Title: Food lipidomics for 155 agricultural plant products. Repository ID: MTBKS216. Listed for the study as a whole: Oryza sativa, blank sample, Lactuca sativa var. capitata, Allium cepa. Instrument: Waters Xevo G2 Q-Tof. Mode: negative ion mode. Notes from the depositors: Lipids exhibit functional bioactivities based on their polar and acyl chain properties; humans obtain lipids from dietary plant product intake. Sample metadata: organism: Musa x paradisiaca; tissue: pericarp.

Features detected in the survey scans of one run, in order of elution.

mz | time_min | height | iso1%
699.516 | 8.76 | 3.3e2 | -
137.035 | 8.76 | 1.9e2 | -
180.861 | 8.76 | 1.9e2 | -
732.447 | 8.77 | 2.5e2 | -
322.712 | 8.77 | 4.1e2 | -
106.041 | 8.77 | 2.5e2 | -
693.443 | 8.78 | 2.8e2 | -
164.831 | 8.78 | 2.5e2 | -
691.441 | 8.78 | 2.1e2 | -
142.883 | 8.78 | 4.4e2 | -
136.050 | 8.79 | 2.2e2 | -
144.881 | 8.79 | 7.3e2 | -
195.811 | 8.79 | 5.1e2 | -
199.805 | 8.79 | 3.9e2 | -
134.034 | 8.79 | 2.1e2 | -
151.049 | 8.79 | 3.0e2 | -
201.955 | 8.80 | 3.3e2 | -
146.880 | 8.80 | 2.0e2 | -
119.947 | 8.80 | 1.9e2 | -
101.936 | 8.80 | 3.5e2 | -
672.469 | 8.81 | 7.0e2 | -
127.054 | 8.81 | 3.1e2 | -
121.028 | 8.81 | 2.9e2 | -
318.719 | 8.81 | 2.2e2 | -
299.205 | 8.82 | 8.0e2 | -
693.453 | 8.82 | 3.9e2 | -
697.488 | 8.82 | 3.8e2 | -
134.038 | 8.82 | 2.4e2 | -
121.040 | 8.82 | 2.5e2 | -
157.932 | 8.82 | 2.0e2 | -
197.810 | 8.83 | 4.6e2 | -
734.464 | 8.83 | 2.6e2 | -
199.803 | 8.83 | 3.8e2 | -
257.814 | 8.83 | 2.0e2 | -
132.057 | 8.84 | 2.4e2 | -
767.730 | 8.84 | 1.9e2 | -
695.464 | 8.84 | 4.3e2 | -
322.716 | 8.85 | 3.9e2 | -
263.888 | 8.85 | 4.5e2 | -
125.038 | 8.85 | 2.1e2 | -
138.021 | 8.86 | 1.9e2 | -
133.039 | 8.86 | 1.8e2 | -
221.840 | 8.86 | 3.4e2 | -
300.204 | 8.86 | 3.2e2 | -
148.054 | 8.86 | 3.2e2 | -
136.053 | 8.86 | 2.1e2 | -
695.471 | 8.87 | 6.3e2 | -
693.451 | 8.87 | 5.1e2 | -
191.020 | 8.87 | 3.1e2 | -
133.010 | 8.87 | 2.9e2 | -
696.458 | 8.87 | 2.8e2 | -
261.893 | 8.87 | 2.1e2 | -
139.008 | 8.87 | 2.1e2 | -
697.495 | 8.89 | 4.5e2 | -
696.470 | 8.89 | 5.1e2 | -
865.760 | 8.89 | 4.4e2 | -
699.504 | 8.89 | 3.6e2 | -
195.813 | 8.89 | 3.2e2 | -
672.464 | 8.90 | 7.7e2 | -
106.042 | 8.90 | 4.0e2 | -
866.786 | 8.90 | 2.8e2 | -
142.882 | 8.91 | 5.6e2 | -
221.845 | 8.91 | 3.7e2 | -
219.848 | 8.91 | 5.2e2 | -
693.441 | 8.92 | 6.5e2 | -
1027.854 | 8.92 | 2.7e2 | 58
255.825 | 8.92 | 2.7e2 | -
157.931 | 8.92 | 2.1e2 | -
865.775 | 8.93 | 5.0e2 | -
144.883 | 8.93 | 4.9e2 | -
697.484 | 8.93 | 4.8e2 | -
195.817 | 8.93 | 2.2e2 | -
142.885 | 8.93 | 2.7e2 | -
148.052 | 8.93 | 1.9e2 | -
699.493 | 8.94 | 3.3e2 | -
839.787 | 8.94 | 2.2e2 | -
199.804 | 8.94 | 2.6e2 | -
123.053 | 8.94 | 3.1e2 | -
673.464 | 8.95 | 3.6e2 | -
674.481 | 8.95 | 2.5e2 | -
257.824 | 8.95 | 2.5e2 | -
219.844 | 8.95 | 7.0e2 | -
180.838 | 8.96 | 5.2e2 | -
231.934 | 8.96 | 3.2e2 | -
673.477 | 8.96 | 5.6e2 | -
146.963 | 8.96 | 2.6e2 | -
135.019 | 8.97 | 2.5e2 | -
299.202 | 8.98 | 7.6e2 | -
158.973 | 8.98 | 3.0e2 | -
139.008 | 8.99 | 2.3e2 | -
322.717 | 8.99 | 2.6e2 | -
100.934 | 8.99 | 8.0e2 | -
180.841 | 8.99 | 7.2e2 | -
187.941 | 8.99 | 3.9e2 | -
195.812 | 8.99 | 2.6e2 | -
199.803 | 9.00 | 2.5e2 | -
670.456 | 9.00 | 6.4e2 | -
134.040 | 9.00 | 1.9e2 | -
137.033 | 9.00 | 1.8e2 | -
133.014 | 9.01 | 3.8e2 | -
